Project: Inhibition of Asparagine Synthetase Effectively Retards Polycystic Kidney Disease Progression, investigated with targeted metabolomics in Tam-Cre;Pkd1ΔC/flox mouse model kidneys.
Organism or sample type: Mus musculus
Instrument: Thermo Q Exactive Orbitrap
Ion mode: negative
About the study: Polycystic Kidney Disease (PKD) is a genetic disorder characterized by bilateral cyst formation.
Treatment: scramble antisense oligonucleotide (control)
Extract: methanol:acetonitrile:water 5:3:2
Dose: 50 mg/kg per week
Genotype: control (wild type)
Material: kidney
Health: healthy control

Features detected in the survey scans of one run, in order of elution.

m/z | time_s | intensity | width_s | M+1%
89.024 | 28 | 2.3e5 | 8 | -
217.003 | 28 | 1.8e5 | 16 | 8
188.972 | 28 | 1.6e5 | 8 | -
221.958 | 28 | 1.5e5 | 11 | -
177.968 | 28 | 1.5e5 | 5 | -
163.953 | 28 | 6.2e4 | 9 | -
160.939 | 29 | 1.4e5 | 9 | -
112.986 | 29 | 2.3e5 | 4 | -
176.970 | 29 | 1.2e5 | 11 | -
234.976 | 29 | 7.4e5 | 9 | -
220.960 | 29 | 3.3e5 | 9 | 6
206.944 | 29 | 1.3e5 | 9 | -
162.934 | 29 | 6.3e4 | 9 | -
130.965 | 29 | 6.2e4 | 10 | -
236.971 | 29 | 2.9e5 | 9 | -
68.014 | 29 | 2.6e5 | 4 | -
176.950 | 29 | 1.1e5 | 6 | -
121.030 | 29 | 9.6e4 | 4 | -
72.009 | 30 | 1.4e5 | 2 | -
235.974 | 30 | 2.4e5 | 13 | 4
112.986 | 30 | 2.3e5 | 4 | 3
174.955 | 30 | 2.1e5 | 9 | 6
177.968 | 30 | 1.5e5 | 4 | 5
207.942 | 30 | 6.1e4 | 10 | -
194.906 | 32 | 1.7e5 | 3 | -
176.950 | 32 | 7.7e4 | 3 | -
369.590 | 32 | 6.7e5 | 2 | 27
68.014 | 32 | 2.7e5 | 5 | -
74.025 | 32 | 2.6e5 | 8 | -
196.976 | 32 | 2.2e5 | 1 | -
289.010 | 32 | 1.5e5 | 2 | 20
546.076 | 32 | 1.0e5 | 2 | 37
356.387 | 32 | 8.7e4 | 2 | 34
563.044 | 32 | 7.6e4 | 2 | 67
318.512 | 32 | 7.1e4 | 2 | -
740.188 | 32 | 6.7e4 | 2 | 37
304.553 | 32 | 6.2e4 | 2 | -
371.538 | 33 | 4.4e5 | 2 | 28
230.530 | 33 | 4.2e5 | 2 | 15
96.960 | 33 | 3.8e5 | 1 | -
